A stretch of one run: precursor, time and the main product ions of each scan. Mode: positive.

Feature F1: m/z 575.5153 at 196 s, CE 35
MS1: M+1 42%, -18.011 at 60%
high (> 33 %):
543.4913 575.5178
mid (8–33 %):
525.4815 557.5065
low (≤ 8 %):
76.0560 77.0065 77.8939 170.9428 253.8413 314.3784 366.9798 529.4741 529.5151 539.4961

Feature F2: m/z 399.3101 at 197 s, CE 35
high (> 33 %):
399.3095
mid (8–33 %):
71.0857 101.0596 111.1303 148.0842 161.8792 173.0965 179.9791 191.1069 261.1461 381.3173

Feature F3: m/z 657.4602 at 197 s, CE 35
high (> 33 %):
89.0597 133.0862 338.2368 343.1980 481.2060 612.4735 657.4609
mid (8–33 %):
85.9787 239.1761 332.3275 590.4780

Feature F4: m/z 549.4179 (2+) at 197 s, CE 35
high (> 33 %):
133.0860 173.4564 177.1124
mid (8–33 %):
117.0912 155.0993 173.4658 199.1256 221.1389 309.1912 341.3432 385.3694 406.2501 406.7516 547.3362 591.3612 635.3888
low (≤ 8 %):
131.0705 384.7393 652.4133 679.4111 860.6719 948.7241

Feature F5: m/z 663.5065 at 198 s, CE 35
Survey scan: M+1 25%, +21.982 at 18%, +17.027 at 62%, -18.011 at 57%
high (> 33 %):
86.0965 217.1554 327.0793 383.1441 419.3664 439.2056 447.3612 495.2686 551.3316 607.3933
mid (8–33 %):
108.1299 127.1156 181.1600 185.1654 207.8728 237.7341 385.3610 410.3707 424.3108 564.4386

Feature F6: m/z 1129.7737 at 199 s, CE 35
high (> 33 %):
1129.7806
mid (8–33 %):
1000.4874
low (≤ 8 %):
120.8372 120.9539 151.8272 182.0601 185.7938 185.8047 346.8951 441.8807 453.4132 500.0574 718.4041 814.4201 976.5252 1001.5834 1123.7545

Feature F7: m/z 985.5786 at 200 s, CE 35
high (> 33 %):
985.5790
mid (8–33 %):
801.4556 868.5336
low (≤ 8 %):
121.8874 128.0168 139.0637 214.0769 244.2948 247.3110 248.1678 254.2656 306.1772 387.0710 491.3260 521.6714 608.3848 654.3920 755.4533 914.5403

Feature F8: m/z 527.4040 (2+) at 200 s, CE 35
high (> 33 %):
133.0861 173.4620 177.1124
mid (8–33 %):
117.1302 124.0810 173.4534 174.2508 179.1304 199.1255 221.1388 267.1806 305.6246 327.2025 384.2366 510.4115 547.3357 591.3620 606.2528 608.3859 635.3911 693.9163
low (≤ 8 %):
119.0483

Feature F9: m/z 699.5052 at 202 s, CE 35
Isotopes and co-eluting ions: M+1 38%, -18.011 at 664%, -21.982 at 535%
high (> 33 %):
89.0604 133.0870 488.3591 587.4264 601.4437
mid (8–33 %):
125.8528 177.1133 178.0450 194.8647 265.1670 286.1310 375.4221 416.8787 487.3552 557.4161 588.2828 670.4951 683.5362

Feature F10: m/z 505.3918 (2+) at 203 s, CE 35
high (> 33 %):
133.0860 177.1124 362.2236
mid (8–33 %):
155.0994 173.4595 199.1255 221.1388 243.1523 283.1757 362.7241 459.2820 503.3082 547.3340 591.3596 608.3876 635.3849
low (≤ 8 %):
102.0675 117.0911 124.0808 147.3622 652.4139 816.6399

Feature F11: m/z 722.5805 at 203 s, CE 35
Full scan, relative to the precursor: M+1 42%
high (> 33 %):
86.0971 231.1725 419.3680 447.3633 564.4429 677.5282
mid (8–33 %):
185.1666 344.2580 465.3741 546.4319 578.4587 649.5331
low (≤ 8 %):
132.1031 199.1824 213.1618 227.1775 290.2867 306.2826 334.2773 413.2802 464.3897 518.4380

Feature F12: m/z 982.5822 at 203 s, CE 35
high (> 33 %):
116.1013 121.8943 125.9788 162.0762 304.3669 536.4334 662.0339 750.7181

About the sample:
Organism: Homo sapiens
Instrument: Obitrap ID-X Tribrid
Time: 219 days post-mortem
Decomposition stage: Skeletonised
Clinical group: deceased body donor
Material: tibial bone
Method: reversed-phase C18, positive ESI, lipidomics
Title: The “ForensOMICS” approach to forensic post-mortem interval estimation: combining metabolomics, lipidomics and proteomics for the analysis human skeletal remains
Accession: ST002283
